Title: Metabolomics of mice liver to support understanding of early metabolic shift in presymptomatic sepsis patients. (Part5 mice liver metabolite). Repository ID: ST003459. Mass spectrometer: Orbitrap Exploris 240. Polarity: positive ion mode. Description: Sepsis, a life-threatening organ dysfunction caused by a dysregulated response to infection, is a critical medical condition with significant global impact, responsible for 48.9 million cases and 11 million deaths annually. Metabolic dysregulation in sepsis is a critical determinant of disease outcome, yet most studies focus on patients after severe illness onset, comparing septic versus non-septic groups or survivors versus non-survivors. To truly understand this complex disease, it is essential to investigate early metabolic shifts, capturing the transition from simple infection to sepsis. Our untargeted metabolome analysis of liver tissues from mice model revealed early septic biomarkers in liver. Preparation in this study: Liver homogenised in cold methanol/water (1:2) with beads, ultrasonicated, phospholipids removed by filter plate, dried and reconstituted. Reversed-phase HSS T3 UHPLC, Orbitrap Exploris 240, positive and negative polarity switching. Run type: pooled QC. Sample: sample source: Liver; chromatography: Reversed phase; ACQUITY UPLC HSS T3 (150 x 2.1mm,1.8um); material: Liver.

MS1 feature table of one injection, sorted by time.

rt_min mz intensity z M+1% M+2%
5.68 241.116 3.3e5 - - -
5.68 359.240 2.8e5 - - -
5.68 477.293 2.8e5 - - -
5.68 247.129 1.9e5 - - -
5.68 173.128 1.6e5 - - -
5.68 201.123 1.5e5 - - -
5.68 576.298 1.3e5 - - -
5.70 292.133 7.0e5 - - -
5.70 377.146 6.7e5 1 19 -
5.70 324.155 6.3e5 1 19 -
5.70 251.077 5.4e5 - - -
5.70 137.046 5.4e5 - - -
5.70 444.293 4.7e5 1 19 -
5.70 273.059 3.3e5 - - -
5.70 494.261 3.2e5 1 31 -
5.70 480.714 3.0e5 2 40 -
5.70 549.234 2.4e5 - - -
5.70 346.137 2.2e5 - - -
5.70 513.303 2.0e5 - - -
5.70 659.358 1.6e5 3 73 -
5.70 494.746 1.5e5 - - -
5.70 558.361 1.4e5 - - -
5.70 331.192 1.3e5 - - -
5.71 252.158 4.4e5 - - -
5.71 382.180 3.2e5 1 20 21
5.71 468.245 1.9e5 1 39 -
5.71 537.817 1.3e5 - - -
5.71 418.907 1.2e5 3 89 -
5.72 616.322 4.3e5 3 99 -
5.72 233.150 3.7e5 - - -
5.72 505.611 1.9e5 3 85 -
5.73 225.121 5.0e5 - - -
5.73 72.081 4.3e5 - - -
5.73 421.275 2.9e5 3 65 -
5.73 546.793 1.9e5 2 59 -
5.73 104.071 1.8e5 - - -
5.73 631.409 1.7e5 2 87 -
5.74 340.198 1.1e6 1 17 -
5.74 522.667 4.9e5 3 94 -
5.74 619.907 4.7e5 2 67 -
5.74 268.127 4.3e5 - - -
5.74 331.234 4.0e5 - - -
5.74 229.118 3.9e5 - - -
5.74 373.281 3.8e5 1 21 -
5.74 317.161 3.0e5 - - -
5.74 574.311 1.8e5 - - -
5.74 228.134 1.7e5 - - -
5.74 315.109 1.3e5 - - -
5.75 384.772 1.3e6 2 47 -
5.75 413.607 9.9e5 3 71 -
5.75 369.219 5.9e5 - - -
5.75 357.747 4.8e5 2 37 -
5.75 460.217 4.1e5 2 50 -
5.75 256.850 3.3e5 3 46 -
5.75 300.202 2.8e5 - - -
5.75 286.176 2.4e5 - - -
5.75 283.175 1.7e5 - - -
5.75 345.250 1.7e5 - - -
5.75 558.325 1.6e5 - - -
5.75 615.283 1.4e5 - - -
5.77 365.182 4.1e5 2 42 -
5.77 494.264 3.6e5 2 50 -
5.77 505.256 2.4e5 2 50 -
5.77 162.076 1.3e5 - - -
5.77 275.124 1.3e5 - - -
5.77 349.240 1.2e5 - - -
5.78 261.145 1.2e6 - - -
5.78 281.150 8.2e5 1 15 7
5.78 273.174 3.3e5 - - -
5.78 401.287 3.1e5 - - -
5.78 473.308 2.6e5 - - -
5.78 283.104 2.4e5 - - -
5.78 545.341 2.3e5 - - -
5.78 279.134 2.3e5 - - -
5.78 459.293 1.8e5 - - -
5.78 359.241 1.7e5 - - -
5.78 638.800 1.3e5 - - -
5.79 243.134 1.2e6 1 13 -
5.79 242.150 1.1e6 - - -
5.79 302.160 7.9e5 - - -
5.79 446.272 4.1e5 - - -
5.79 423.224 3.8e5 - - -
5.79 595.353 3.8e5 2 49 -
5.79 360.213 3.7e5 - - -
5.79 415.737 3.2e5 2 45 -
5.79 592.619 1.9e5 3 78 -
5.79 393.225 1.5e5 - - -
5.79 397.238 1.2e5 - - -
5.80 240.079 1.4e6 - - -
5.80 202.107 1.2e6 1 11 -
5.80 90.055 8.0e5 - - -
5.80 461.211 7.0e5 - - -
5.80 282.143 5.1e5 1 12 -
5.80 269.159 4.7e5 1 11 -
5.80 258.074 4.3e5 - - -
5.80 184.097 3.8e5 - - -
5.80 259.105 2.7e5 - - -
5.80 501.754 2.1e5 2 57 -
5.80 352.187 2.0e5 - - -
5.80 598.308 2.0e5 - - -
5.80 333.156 1.6e5 - - -
5.81 249.127 1.2e6 1 9 -
5.81 429.725 2.1e5 2 70 -
5.81 517.275 1.9e5 - - -
5.81 384.115 1.8e5 - - -
5.81 382.197 1.6e5 - - -
5.81 104.053 1.2e5 - - -
5.82 179.070 9.6e5 - - -
5.82 265.122 6.4e5 - - -
5.82 136.076 3.5e5 - - -
5.82 218.079 3.3e5 - - -
5.82 206.139 2.8e5 - - -
5.82 137.060 1.9e5 - - -
5.82 350.174 1.2e5 - - -
5.83 221.170 4.7e5 - - -
5.83 297.145 1.9e5 - - -
5.83 340.150 1.9e5 - - -
5.83 288.192 1.7e5 - - -
5.83 234.178 1.4e5 - - -
5.83 657.357 1.3e5 - - -
5.83 652.855 1.3e5 2 58 -
5.83 193.138 1.2e5 - - -
5.84 189.123 9.8e5 - - -
5.84 458.309 6.4e5 1 24 -
5.84 247.129 6.2e5 - - -
5.84 254.094 4.9e5 - - -
5.84 143.118 3.0e5 - - -
5.84 659.372 1.9e5 - - -
5.84 256.091 1.5e5 - - -
5.84 396.209 1.5e5 - - -
5.84 211.105 1.4e5 - - -
5.84 373.280 1.2e5 - - -
5.86 477.235 8.5e5 1 28 -
5.86 523.257 8.0e5 2 62 -
5.86 501.315 6.7e5 1 25 -
5.86 425.215 5.4e5 2 44 -
5.86 120.081 4.9e5 - - -
5.86 104.071 2.1e5 - - -
5.86 300.155 2.1e5 - - -
5.86 409.748 1.9e5 2 56 -
5.86 373.256 1.9e5 - - -
5.86 245.090 1.7e5 - - -
5.86 382.245 1.4e5 - - -
5.86 437.620 1.3e5 - - -
5.87 132.102 1.4e6 1 6 -
5.87 373.244 9.1e5 1 19 -
5.87 225.121 9.1e5 1 10 -
5.87 157.133 4.3e5 - - -
5.87 185.128 2.8e5 - - -
5.87 274.176 2.7e5 - - -
5.87 423.235 1.8e5 - - -
5.87 490.935 1.7e5 3 80 -
5.87 395.227 1.5e5 - - -
5.87 296.158 1.4e5 - - -
5.87 422.730 1.3e5 - - -
5.87 303.064 1.3e5 - - -
5.88 401.287 2.9e5 1 23 -
5.88 504.647 1.6e5 - - -
5.88 536.840 1.5e5 - - -
5.88 460.717 1.3e5 - - -
5.89 290.171 1.3e6 - - -
5.89 312.153 1.1e6 - - -
5.89 255.132 7.1e5 - - -
5.89 256.850 6.0e5 3 47 -
5.89 300.217 4.3e5 - - -
5.89 306.145 3.8e5 - - -
5.89 418.279 2.4e5 3 96 -
5.89 215.139 2.3e5 - - -
5.89 556.345 2.1e5 - - -
5.89 201.123 1.7e5 - - -
5.89 502.298 1.6e5 - - -
5.89 567.343 1.4e5 - - -
5.89 252.109 1.4e5 - - -
5.89 389.239 1.3e5 - - -
5.89 508.255 1.2e5 - - -
5.90 444.222 3.8e5 - - -
5.90 364.719 3.0e5 2 56 -
5.90 589.260 2.9e5 2 52 -
5.90 417.246 2.2e5 - - -
5.90 515.643 1.6e5 3 92 -
5.90 547.321 1.2e5 - - -
5.91 314.716 7.1e5 2 31 -
5.91 369.175 6.9e5 - - -
5.91 281.099 5.9e5 - - -
5.91 347.193 5.8e5 - - -
5.91 333.192 3.8e5 - - -
5.91 331.198 3.3e5 - - -
5.91 269.160 3.2e5 - - -
5.91 482.245 2.2e5 2 41 -
5.91 353.180 1.6e5 - - -
5.91 565.334 1.5e5 - - -
5.92 308.197 9.9e5 - - -
5.92 253.128 6.4e5 - - -
5.92 437.251 4.2e5 - - -
5.92 350.171 3.0e5 - - -
5.92 437.200 1.9e5 - - -
5.92 270.155 1.9e5 - - -
5.92 373.281 1.8e5 - - -
5.92 649.981 1.6e5 3 89 -
5.92 516.212 1.4e5 - - -
